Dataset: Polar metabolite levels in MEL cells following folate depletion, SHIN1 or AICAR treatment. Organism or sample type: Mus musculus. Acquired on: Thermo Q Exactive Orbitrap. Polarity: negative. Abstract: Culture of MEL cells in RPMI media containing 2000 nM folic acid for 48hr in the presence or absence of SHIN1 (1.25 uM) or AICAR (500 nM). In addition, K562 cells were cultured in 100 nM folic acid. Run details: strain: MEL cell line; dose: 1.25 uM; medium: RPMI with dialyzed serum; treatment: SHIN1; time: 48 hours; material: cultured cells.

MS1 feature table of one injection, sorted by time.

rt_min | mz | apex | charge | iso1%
8.19 | 351.037 | 6.1e5 | - | -
8.19 | 88.988 | 4.4e5 | - | -
8.19 | 171.041 | 4.2e5 | - | -
8.19 | 118.998 | 3.8e5 | - | -
8.19 | 76.970 | 3.7e5 | - | -
8.19 | 162.041 | 3.7e5 | - | -
8.19 | 285.072 | 3.3e5 | - | -
8.19 | 174.004 | 3.2e5 | - | -
8.19 | 263.057 | 3.1e5 | - | -
8.19 | 322.046 | 2.9e5 | - | -
8.19 | 174.988 | 2.8e5 | - | -
8.19 | 333.026 | 2.7e5 | - | -
8.19 | 278.087 | 2.5e5 | - | -
8.19 | 573.953 | 2.2e5 | - | -
8.19 | 96.977 | 2.1e5 | - | -
8.19 | 130.087 | 2.0e5 | - | -
8.19 | 256.992 | 1.8e5 | - | -
8.19 | 194.991 | 1.8e5 | - | -
8.19 | 507.007 | 1.3e5 | 1 | 16
8.19 | 157.123 | 1.1e5 | - | -
8.19 | 170.009 | 1.1e5 | - | -
8.23 | 166.054 | 9.4e5 | - | -
8.23 | 331.028 | 6.6e5 | - | -
8.23 | 232.046 | 5.4e5 | - | -
8.23 | 345.074 | 4.2e5 | - | -
8.23 | 200.020 | 2.0e5 | - | -
8.23 | 91.720 | 1.1e5 | - | -
8.26 | 260.040 | 2.7e5 | - | -
8.30 | 327.056 | 4.4e5 | - | -
8.34 | 346.117 | 8.8e5 | - | -
8.34 | 337.088 | 5.2e5 | - | -
8.38 | 299.061 | 9.5e5 | - | -
8.38 | 423.075 | 5.9e5 | - | -
8.53 | 217.035 | 6.1e5 | - | -
8.57 | 309.046 | 4.6e5 | - | -
8.57 | 72.993 | 4.3e5 | - | -
8.61 | 214.012 | 8.1e5 | - | -
8.61 | 92.928 | 7.3e5 | - | -
8.61 | 199.805 | 5.7e5 | - | -
8.61 | 226.996 | 5.2e5 | - | -
8.61 | 161.026 | 4.3e5 | - | -
8.61 | 94.925 | 3.3e5 | - | -
8.64 | 195.810 | 9.6e5 | - | -
8.64 | 202.972 | 7.2e5 | - | -
8.64 | 222.991 | 5.6e5 | - | -
8.64 | 85.029 | 4.9e5 | - | -
8.64 | 386.049 | 4.8e5 | - | -
8.64 | 198.982 | 4.0e5 | - | -
8.64 | 112.999 | 2.0e5 | - | -
8.68 | 345.027 | 8.8e5 | - | -
8.68 | 232.046 | 7.1e5 | - | -
8.68 | 390.036 | 4.7e5 | - | -
8.68 | 102.019 | 4.2e5 | - | -
8.68 | 361.021 | 3.9e5 | - | -
8.72 | 134.046 | 7.8e5 | - | -
8.72 | 371.046 | 7.6e5 | - | -
8.72 | 247.045 | 4.3e5 | - | -
8.72 | 206.030 | 3.6e5 | - | -
8.72 | 367.014 | 2.0e5 | - | -
8.76 | 285.025 | 9.5e5 | 1 | 13
8.76 | 307.030 | 7.9e5 | - | -
8.76 | 239.003 | 4.6e5 | - | -
8.76 | 143.010 | 4.4e5 | - | -
8.76 | 132.868 | 3.0e5 | - | -
8.76 | 304.036 | 2.6e5 | - | -
8.76 | 350.053 | 2.3e5 | - | -
8.76 | 306.051 | 1.2e5 | - | -
8.79 | 128.983 | 9.6e5 | - | -
8.79 | 174.040 | 7.8e5 | - | -
8.79 | 322.046 | 7.5e5 | - | -
8.79 | 135.024 | 4.4e5 | - | -
8.79 | 162.012 | 3.2e5 | - | -
8.79 | 325.040 | 2.3e5 | - | -
8.79 | 293.050 | 1.7e5 | - | -
8.79 | 231.051 | 1.7e5 | - | -
8.79 | 74.025 | 1.6e5 | - | -
8.79 | 159.030 | 1.4e5 | - | -
8.79 | 542.098 | 1.3e5 | - | -
8.79 | 135.038 | 1.1e5 | - | -
8.79 | 170.993 | 9.6e4 | - | -
8.83 | 123.061 | 9.6e5 | - | -
8.83 | 305.032 | 9.3e5 | - | -
8.83 | 341.036 | 4.1e5 | - | -
8.83 | 279.036 | 3.8e5 | - | -
8.83 | 308.098 | 3.2e5 | - | -
8.83 | 279.068 | 2.3e5 | - | -
8.83 | 322.058 | 1.9e5 | - | -
8.83 | 157.011 | 1.6e5 | - | -
8.83 | 393.078 | 1.6e5 | - | -
8.83 | 138.019 | 1.3e5 | - | -
8.83 | 304.048 | 1.2e5 | - | -
8.83 | 317.098 | 1.1e5 | - | -
8.83 | 294.069 | 1.1e5 | - | -
8.83 | 100.004 | 7.5e4 | - | -
8.83 | 236.077 | 6.5e4 | - | -
8.85 | 512.088 | 1.7e5 | 1 | 27
8.87 | 344.078 | 9.5e5 | - | -
8.87 | 179.019 | 6.8e5 | - | -
8.87 | 163.073 | 6.3e5 | - | -
8.87 | 281.057 | 5.0e5 | - | -
8.87 | 166.054 | 4.6e5 | - | -
8.87 | 313.023 | 4.4e5 | - | -
8.87 | 323.062 | 3.6e5 | - | -
8.87 | 274.056 | 3.5e5 | - | -
8.87 | 114.056 | 3.4e5 | - | -
8.87 | 324.046 | 3.3e5 | - | -
8.87 | 297.046 | 3.1e5 | - | -
8.87 | 143.035 | 3.0e5 | - | -
8.87 | 486.109 | 2.7e5 | - | -
8.87 | 260.041 | 2.6e5 | - | -
8.87 | 494.095 | 2.5e5 | - | -
8.87 | 96.977 | 2.4e5 | - | -
8.87 | 242.030 | 2.3e5 | - | -
8.87 | 255.232 | 2.1e5 | - | -
8.87 | 229.035 | 2.1e5 | - | -
8.87 | 237.124 | 2.0e5 | - | -
8.87 | 337.088 | 1.8e5 | - | -
8.87 | 363.067 | 1.8e5 | 1 | 38
8.87 | 220.046 | 1.8e5 | - | -
8.87 | 248.046 | 1.8e5 | - | -
8.87 | 318.064 | 1.7e5 | - | -
8.87 | 123.020 | 1.7e5 | - | -
8.87 | 458.154 | 1.7e5 | - | -
8.87 | 271.066 | 1.7e5 | - | -
8.87 | 231.062 | 1.7e5 | - | -
8.87 | 110.024 | 1.4e5 | - | -
8.87 | 139.003 | 1.4e5 | - | -
8.87 | 156.030 | 1.4e5 | - | -
8.87 | 188.056 | 1.3e5 | - | -
8.87 | 228.014 | 1.2e5 | - | -
8.87 | 462.105 | 1.2e5 | - | -
8.87 | 202.049 | 1.2e5 | - | -
8.87 | 123.902 | 1.2e5 | - | -
8.87 | 182.009 | 1.2e5 | - | -
8.87 | 100.988 | 1.2e5 | - | -
8.87 | 146.046 | 1.1e5 | - | -
8.87 | 163.013 | 1.1e5 | - | -
8.87 | 170.009 | 1.1e5 | - | -
8.87 | 389.065 | 1.1e5 | - | -
8.87 | 135.072 | 1.1e5 | - | -
8.87 | 237.061 | 1.0e5 | - | -
8.87 | 357.030 | 9.8e4 | - | -
8.87 | 100.040 | 8.5e4 | - | -
8.87 | 223.033 | 8.0e4 | - | -
8.87 | 76.012 | 7.2e4 | - | -
8.87 | 389.100 | 7.2e4 | - | -
8.87 | 118.014 | 7.2e4 | - | -
8.91 | 218.030 | 5.0e5 | - | -
8.91 | 322.082 | 4.6e5 | - | -
8.91 | 292.072 | 3.3e5 | - | -
8.91 | 261.061 | 2.6e5 | - | -
8.91 | 392.132 | 2.2e5 | - | -
8.91 | 125.024 | 2.1e5 | - | -
8.91 | 131.035 | 1.9e5 | - | -
8.91 | 328.116 | 1.3e5 | - | -
8.91 | 200.020 | 1.2e5 | - | -
8.91 | 155.035 | 1.2e5 | - | -
8.91 | 215.056 | 1.1e5 | - | -
8.91 | 126.019 | 1.0e5 | - | -
8.91 | 152.995 | 9.5e4 | - | -
8.91 | 270.036 | 9.0e4 | - | -
8.91 | 376.069 | 8.9e4 | - | -
8.91 | 316.116 | 7.9e4 | - | -
8.91 | 332.043 | 7.9e4 | - | -
8.91 | 318.036 | 7.1e4 | - | -
8.95 | 375.085 | 7.7e5 | 1 | 13
8.95 | 348.057 | 5.5e5 | - | -
8.95 | 327.056 | 5.0e5 | - | -
8.95 | 294.082 | 4.6e5 | - | -
8.95 | 242.079 | 3.7e5 | - | -
8.95 | 215.019 | 3.3e5 | - | -
8.95 | 219.070 | 2.4e5 | - | -
8.95 | 226.048 | 2.2e5 | - | -
8.95 | 195.051 | 2.0e5 | - | -
8.95 | 367.099 | 1.8e5 | - | -
8.95 | 422.143 | 1.8e5 | - | -
8.95 | 516.120 | 1.7e5 | 1 | 21
8.95 | 170.043 | 1.4e5 | - | -
8.95 | 233.066 | 1.3e5 | - | -
8.95 | 354.093 | 1.2e5 | - | -
8.95 | 165.031 | 1.2e5 | - | -
8.95 | 241.072 | 1.1e5 | - | -
8.95 | 436.158 | 1.0e5 | - | -
8.95 | 285.046 | 9.9e4 | - | -
8.95 | 182.993 | 9.9e4 | - | -
8.95 | 387.153 | 9.8e4 | - | -
8.95 | 157.014 | 8.0e4 | - | -
8.95 | 144.975 | 6.8e4 | - | -
8.98 | 273.072 | 7.7e5 | 1 | 12
8.98 | 89.044 | 2.9e5 | - | -
8.98 | 337.057 | 2.1e5 | - | -
8.98 | 310.114 | 1.8e5 | - | -
8.98 | 343.033 | 1.8e5 | - | -
8.98 | 383.063 | 1.8e5 | - | -
8.98 | 357.067 | 1.8e5 | - | -
8.98 | 259.045 | 1.6e5 | - | -
8.98 | 222.061 | 1.2e5 | - | -
8.98 | 221.030 | 1.1e5 | - | -
8.98 | 315.093 | 9.0e4 | - | -
8.98 | 524.105 | 8.9e4 | - | -
